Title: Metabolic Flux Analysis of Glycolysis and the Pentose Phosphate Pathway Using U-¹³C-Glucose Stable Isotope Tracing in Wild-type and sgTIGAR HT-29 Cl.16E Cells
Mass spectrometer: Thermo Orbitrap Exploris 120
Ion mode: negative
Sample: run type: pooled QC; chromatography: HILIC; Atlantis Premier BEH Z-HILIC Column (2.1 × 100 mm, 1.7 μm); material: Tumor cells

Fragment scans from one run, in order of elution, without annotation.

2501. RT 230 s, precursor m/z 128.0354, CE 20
strong (>30%): 128.0355
weak (<5%): 84.0451

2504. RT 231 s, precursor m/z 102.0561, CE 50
strong (>30%): 60.7986 102.0563

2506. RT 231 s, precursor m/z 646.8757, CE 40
strong (>30%): 59.0139 156.9911
medium (5-30%): 201.0721 202.0788 203.0869 254.9676 352.9460

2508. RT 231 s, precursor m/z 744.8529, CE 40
strong (>30%): 59.0139 156.9909
medium (5-30%): 201.0711 202.0788 203.0870 254.9681 352.9445

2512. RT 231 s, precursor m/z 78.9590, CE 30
strong (>30%): 78.9590
medium (5-30%): 50.3166 58.0975

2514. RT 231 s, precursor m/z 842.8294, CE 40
strong (>30%): 59.0139 156.9909 202.0788 203.0869
medium (5-30%): 201.0709 254.9688 352.9450
weak (<5%): 152.9960 450.8467 450.9203

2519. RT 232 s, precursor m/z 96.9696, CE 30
strong (>30%): 78.9591 96.9696

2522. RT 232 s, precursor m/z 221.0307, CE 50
strong (>30%): 178.9837 202.0788 203.0873
medium (5-30%): 76.9702 154.9476 196.9948 201.0710 221.0304
weak (<5%): 104.0641 202.1025

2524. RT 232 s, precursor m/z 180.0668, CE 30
strong (>30%): 83.9931 119.8690 163.0412 180.0657

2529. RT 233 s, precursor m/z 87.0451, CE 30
strong (>30%): 82.6366 87.0456

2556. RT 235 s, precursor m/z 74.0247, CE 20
strong (>30%): 74.0248

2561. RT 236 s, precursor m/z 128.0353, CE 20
strong (>30%): 128.0355
weak (<5%): 84.0456

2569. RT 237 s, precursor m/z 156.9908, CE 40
strong (>30%): 59.0139
weak (<5%): 112.9225

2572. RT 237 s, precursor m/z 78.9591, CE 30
strong (>30%): 78.9191 79.0176
medium (5-30%): 78.9593

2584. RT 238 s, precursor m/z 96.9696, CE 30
strong (>30%): 68.0367 69.0349 78.9592 96.9694

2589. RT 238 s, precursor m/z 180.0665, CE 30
strong (>30%): 163.0404 180.0649
medium (5-30%): 72.0091

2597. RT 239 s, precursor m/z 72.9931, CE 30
strong (>30%): 72.9932
medium (5-30%): 55.4673

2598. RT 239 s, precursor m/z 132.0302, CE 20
strong (>30%): 57.9769 77.0146 84.0002 132.0322

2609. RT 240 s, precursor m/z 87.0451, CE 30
strong (>30%): 57.8005 62.7255 68.5045 74.4744 83.2374 87.0454

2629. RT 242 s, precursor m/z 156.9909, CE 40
strong (>30%): 59.0138
medium (5-30%): 112.9224

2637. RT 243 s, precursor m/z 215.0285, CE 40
strong (>30%): 61.9885
medium (5-30%): 130.0511 202.0788 203.0871
weak (<5%): 201.0710 215.0289

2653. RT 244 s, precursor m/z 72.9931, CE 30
strong (>30%): 72.9931
medium (5-30%): 51.6458

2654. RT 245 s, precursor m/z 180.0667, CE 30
strong (>30%): 119.0504 180.0661
medium (5-30%): 68.1923 87.0088

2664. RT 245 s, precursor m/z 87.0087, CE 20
strong (>30%): 87.0089
medium (5-30%): 63.7302

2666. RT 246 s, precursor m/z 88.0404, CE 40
strong (>30%): 88.0404
weak (<5%): 88.0624

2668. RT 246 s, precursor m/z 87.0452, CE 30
strong (>30%): 87.0451
weak (<5%): 67.3137

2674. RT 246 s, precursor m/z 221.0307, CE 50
strong (>30%): 201.0723 202.0788 203.0876
medium (5-30%): 136.0338 178.9839

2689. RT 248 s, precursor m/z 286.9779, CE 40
strong (>30%): 124.0075
medium (5-30%): 79.9574 202.0788 203.0871
weak (<5%): 201.0714

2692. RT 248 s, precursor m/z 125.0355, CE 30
strong (>30%): 79.9574
medium (5-30%): 80.9567 81.9531
weak (<5%): 64.9703 107.9851

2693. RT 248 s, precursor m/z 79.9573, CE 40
strong (>30%): 79.9574
medium (5-30%): 80.0016
